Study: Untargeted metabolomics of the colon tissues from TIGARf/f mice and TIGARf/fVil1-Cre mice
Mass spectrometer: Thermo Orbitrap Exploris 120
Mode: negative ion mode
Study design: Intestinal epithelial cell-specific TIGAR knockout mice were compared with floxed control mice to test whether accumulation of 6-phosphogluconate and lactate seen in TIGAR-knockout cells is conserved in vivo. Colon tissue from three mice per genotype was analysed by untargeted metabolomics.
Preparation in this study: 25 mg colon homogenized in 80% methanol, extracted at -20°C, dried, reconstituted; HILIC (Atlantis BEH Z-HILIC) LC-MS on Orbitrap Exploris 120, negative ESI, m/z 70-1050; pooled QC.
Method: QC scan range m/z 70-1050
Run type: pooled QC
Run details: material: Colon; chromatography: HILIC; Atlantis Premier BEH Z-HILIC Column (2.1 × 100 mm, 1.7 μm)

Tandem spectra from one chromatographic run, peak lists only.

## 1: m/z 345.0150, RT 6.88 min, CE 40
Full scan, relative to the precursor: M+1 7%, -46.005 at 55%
305.9649	5
203.0871	100
202.0788	84
201.0710	55
149.1461	4
141.0172	35
59.0139	51

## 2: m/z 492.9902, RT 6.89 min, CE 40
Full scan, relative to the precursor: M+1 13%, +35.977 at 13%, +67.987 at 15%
441.2740	5
367.2834	4
358.0715	4
345.3701	4
331.9011	4
328.9860	18
246.9823	25
203.0874	97
202.0788	100
201.0712	48
141.0171	23
67.8852	5
59.0140	17

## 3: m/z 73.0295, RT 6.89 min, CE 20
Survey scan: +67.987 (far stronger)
61.8058	94
57.7719	100

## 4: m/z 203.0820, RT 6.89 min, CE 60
201.0717	100
78.0029	13
59.0138	86

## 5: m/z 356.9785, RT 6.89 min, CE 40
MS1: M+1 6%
274.9772	21
203.0871	100
202.0788	97
201.0718	60
192.9735	34
188.1922	5
141.0169	24
59.0139	61
52.9019	6

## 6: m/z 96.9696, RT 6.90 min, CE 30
96.9699	80
78.9660	27
78.9592	100

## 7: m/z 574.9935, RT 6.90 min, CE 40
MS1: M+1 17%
438.2567	6
410.9887	8
328.9844	36
246.9809	52
203.0871	100
202.0788	98
201.0718	49
180.2052	5
141.0169	41
59.0139	38

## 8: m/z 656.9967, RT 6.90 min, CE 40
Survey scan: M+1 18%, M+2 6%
421.2476	5
410.9877	25
328.9839	39
258.7405	5
246.9821	47
219.0797	5
217.0847	6
203.0870	97
202.0788	100
201.0710	54
141.0169	31
59.0139	27

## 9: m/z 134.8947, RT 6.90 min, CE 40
134.8947	100
118.1248	3
118.1119	2
108.0316	21
99.9257	7
93.0207	20
92.0255	7
66.0098	45
63.0038	4

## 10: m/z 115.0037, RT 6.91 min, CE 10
115.0041	43
71.0140	100

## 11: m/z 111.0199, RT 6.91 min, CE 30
111.0203	100
100.3349	8
94.6769	9
55.6284	8

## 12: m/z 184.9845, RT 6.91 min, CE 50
118.9925	100
96.9702	60

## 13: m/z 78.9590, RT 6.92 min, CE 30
78.9592	100
61.6142	21
56.5803	16
50.5230	18

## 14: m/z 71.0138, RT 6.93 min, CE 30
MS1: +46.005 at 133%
71.0140	100
58.4311	27

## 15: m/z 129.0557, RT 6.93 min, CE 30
93.7077	100
71.9599	100

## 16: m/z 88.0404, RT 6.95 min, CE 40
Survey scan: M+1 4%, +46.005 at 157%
88.0405	100
76.8208	3
64.9622	4
52.1576	4

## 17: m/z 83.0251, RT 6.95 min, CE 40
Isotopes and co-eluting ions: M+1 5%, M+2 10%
83.0251	100
68.0017	7

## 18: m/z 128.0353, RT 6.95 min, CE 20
128.0355	100
109.3391	2

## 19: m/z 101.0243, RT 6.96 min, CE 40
74.7924	100
62.5371	99
61.4028	94
58.6440	88

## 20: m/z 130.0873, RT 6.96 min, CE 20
130.0875	100
61.9885	17

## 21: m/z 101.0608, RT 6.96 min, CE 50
61.9884	100

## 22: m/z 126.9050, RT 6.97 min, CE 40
126.9053	100
95.0082	2
68.4174	2
53.6674	2

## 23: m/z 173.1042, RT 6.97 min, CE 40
154.9476	100
131.0826	11
76.9706	4
68.9559	4

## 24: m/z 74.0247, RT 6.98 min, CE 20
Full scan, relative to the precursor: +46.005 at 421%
74.0248	100
71.9387	4
69.7801	4
62.4848	4

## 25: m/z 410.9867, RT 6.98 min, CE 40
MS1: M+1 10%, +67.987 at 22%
356.1171	4
328.9842	7
286.7918	4
247.0101	5
246.9812	46
203.0871	100
202.0788	94
201.0712	46
185.0820	4
141.0171	33
93.9365	4
89.9659	4
59.0138	43

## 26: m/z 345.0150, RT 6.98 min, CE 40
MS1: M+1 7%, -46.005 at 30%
258.7971	4
203.0870	100
202.0788	99
202.0544	4
201.0714	48
141.0169	34
59.0139	41

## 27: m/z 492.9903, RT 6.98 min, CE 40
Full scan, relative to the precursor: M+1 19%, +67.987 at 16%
410.4117	4
367.0848	5
328.9843	16
246.9816	23
225.9154	4
203.0872	100
202.0788	97
201.0712	46
184.0534	5
141.0173	20
59.0140	21

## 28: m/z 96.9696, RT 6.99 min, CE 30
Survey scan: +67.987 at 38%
96.9697	62
78.9592	100

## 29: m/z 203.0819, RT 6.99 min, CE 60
201.0716	100
134.9588	8
63.0528	7
59.0139	44
50.0557	7

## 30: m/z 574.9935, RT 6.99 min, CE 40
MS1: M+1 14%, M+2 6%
536.6237	4
491.0727	4
328.9855	31
246.9812	34
203.0876	100
202.0788	99
201.0715	51
189.9108	4
141.0170	29
97.8779	4
59.0139	25
54.9352	4

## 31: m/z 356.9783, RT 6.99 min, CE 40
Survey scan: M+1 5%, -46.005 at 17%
274.9778	12
203.0870	100
202.0788	98
201.0714	58
192.9733	25
141.0173	17
59.0139	45
56.9968	4

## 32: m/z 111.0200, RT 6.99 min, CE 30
111.0203	100
84.4980	8
69.9890	10
54.6526	8
50.5699	8

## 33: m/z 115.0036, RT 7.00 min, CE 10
115.0043	46
71.0140	100

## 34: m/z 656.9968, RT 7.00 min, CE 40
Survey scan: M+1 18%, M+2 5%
410.9863	21
328.9850	28
273.1982	5
246.9815	38
203.0869	100
202.0788	93
201.0715	54
141.0172	28
59.0138	24

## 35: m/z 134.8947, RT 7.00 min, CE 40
134.8950	100
116.8583	3
108.0402	4
108.0318	27
99.9259	5
93.0209	24
92.0256	11
66.0099	53
65.0148	6

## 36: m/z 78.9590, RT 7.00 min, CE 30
78.9591	100
62.1636	20
57.9656	27
56.2360	24
50.6083	21

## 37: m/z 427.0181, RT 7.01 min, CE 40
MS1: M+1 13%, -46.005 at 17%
379.7845	4
203.0874	100
203.0525	5
202.0788	100
201.0711	51
141.0174	28
91.9719	5
59.0138	25

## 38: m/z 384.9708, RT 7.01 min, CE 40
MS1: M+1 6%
203.0873	100
202.9798	4
202.0788	97
201.0719	49
192.0471	4
78.0678	5
69.0017	4

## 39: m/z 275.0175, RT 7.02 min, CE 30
275.0174	15
203.0867	100
202.0788	99
201.0720	48
192.9733	14
141.0181	11
96.9698	16
78.9590	10
71.9222	5
59.0140	16
55.6413	4

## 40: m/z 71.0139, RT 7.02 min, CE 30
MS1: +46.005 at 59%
71.0140	100
50.6500	22

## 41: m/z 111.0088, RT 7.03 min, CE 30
111.0102	100
68.0252	76

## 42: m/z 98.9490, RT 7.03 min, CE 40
98.9491	100
59.0139	56
58.9386	4

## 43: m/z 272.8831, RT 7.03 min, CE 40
272.8842	10
203.0868	95
202.0788	100
201.0712	53
131.0261	4
116.9285	52
59.0244	4

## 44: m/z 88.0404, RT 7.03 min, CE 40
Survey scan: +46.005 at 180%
88.0404	100
72.4528	3
64.5653	3
63.8556	3
61.6938	3
58.9113	3
58.3523	3
56.6467	4

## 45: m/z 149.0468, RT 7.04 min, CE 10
149.0471	59
63.9925	100
63.9735	13
61.9884	86

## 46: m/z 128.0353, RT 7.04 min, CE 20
128.0356	100
89.6703	3
73.8018	3

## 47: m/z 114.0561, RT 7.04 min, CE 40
114.0560	100
108.4767	12
57.4766	13

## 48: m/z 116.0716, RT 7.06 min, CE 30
116.0719	100
99.9263	31

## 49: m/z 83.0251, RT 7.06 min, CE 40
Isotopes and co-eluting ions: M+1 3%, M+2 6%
83.0252	100
68.0018	5

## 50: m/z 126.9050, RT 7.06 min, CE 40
126.9051	100
109.9157	3
59.0138	5

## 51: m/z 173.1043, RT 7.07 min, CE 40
154.9477	100
131.0831	13
111.1024	5
76.9701	6

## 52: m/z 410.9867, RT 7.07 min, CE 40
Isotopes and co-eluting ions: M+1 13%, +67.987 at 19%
328.9852	9
312.9631	4
273.2696	5
246.9815	55
203.0874	94
202.0788	100
201.0716	58
141.0168	34
94.8733	4
59.0139	50

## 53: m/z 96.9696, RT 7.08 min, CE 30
96.9696	93
78.9590	100

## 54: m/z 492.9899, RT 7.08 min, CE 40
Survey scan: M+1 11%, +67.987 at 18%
328.9841	12
302.0531	3
246.9818	20
238.2534	3
203.0874	100
202.9777	3
202.0788	86
201.0716	44
141.0169	17
139.9828	2
72.0837	2
59.0140	15

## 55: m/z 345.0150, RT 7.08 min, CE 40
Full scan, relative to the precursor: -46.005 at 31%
246.9811	4
203.0871	100
202.9775	5
202.0788	99
201.0715	47
168.1250	3
166.1172	3
141.0171	26
59.0138	32

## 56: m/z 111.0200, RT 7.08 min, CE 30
111.0203	100
98.3218	10
68.1296	12

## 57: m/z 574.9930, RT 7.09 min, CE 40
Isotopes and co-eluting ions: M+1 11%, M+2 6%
328.9856	22
246.9815	21
203.0873	97
202.9778	3
202.0788	100
201.0714	44
141.0171	21
120.1591	3
107.9217	3
62.9479	3
59.0139	22
54.9976	3

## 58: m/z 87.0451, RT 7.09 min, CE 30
87.0451	100
84.7148	40

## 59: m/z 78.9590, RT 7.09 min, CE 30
79.0177	100
78.9592	40
78.9190	62

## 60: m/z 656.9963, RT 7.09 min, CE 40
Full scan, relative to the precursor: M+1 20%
504.4880	3
410.9897	12
345.7874	2
328.9843	18
246.9819	24
203.0873	100
202.0788	88
201.0715	43
141.0171	17
59.0140	16

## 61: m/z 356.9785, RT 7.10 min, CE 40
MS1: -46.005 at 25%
274.9776	9
203.0870	100
202.9784	4
202.0788	98
201.0715	50
192.9734	15
179.9387	3
141.0173	10
59.0139	31

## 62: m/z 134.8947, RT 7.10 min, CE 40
134.8949	100
108.0317	29
99.9258	5
93.0209	28
92.0256	9
78.0780	4
66.0099	55
56.0571	3

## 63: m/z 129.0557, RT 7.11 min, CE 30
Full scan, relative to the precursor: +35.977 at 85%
102.3131	90
102.2098	82
95.8041	94
88.8462	90
75.6195	86
52.8616	100

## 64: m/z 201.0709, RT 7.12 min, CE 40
201.0715	48
159.0154	3
59.0139	100
51.0574	2

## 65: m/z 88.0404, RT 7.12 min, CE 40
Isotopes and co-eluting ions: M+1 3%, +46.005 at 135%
88.0405	100

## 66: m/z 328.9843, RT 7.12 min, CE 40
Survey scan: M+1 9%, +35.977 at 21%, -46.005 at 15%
246.9818	17
203.0878	84
202.0788	100
201.0712	45
181.2204	4
162.9830	4
141.0173	18
59.0138	33

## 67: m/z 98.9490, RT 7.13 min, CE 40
98.9492	100
63.9764	4
59.0139	46
54.9669	4

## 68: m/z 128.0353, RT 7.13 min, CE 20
128.0357	100
77.9432	2

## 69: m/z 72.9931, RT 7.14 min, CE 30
72.9933	100
60.3093	28

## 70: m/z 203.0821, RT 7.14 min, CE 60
201.0717	100
73.9862	8
59.0139	54

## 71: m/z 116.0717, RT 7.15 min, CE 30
116.0717	100
99.9260	39

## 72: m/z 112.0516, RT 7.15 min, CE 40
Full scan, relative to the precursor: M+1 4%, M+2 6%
61.6053	100

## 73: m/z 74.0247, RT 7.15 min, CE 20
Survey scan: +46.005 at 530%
74.0248	100
61.5266	3
57.9936	5

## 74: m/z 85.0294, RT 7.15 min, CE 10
85.0295	100
57.9935	50
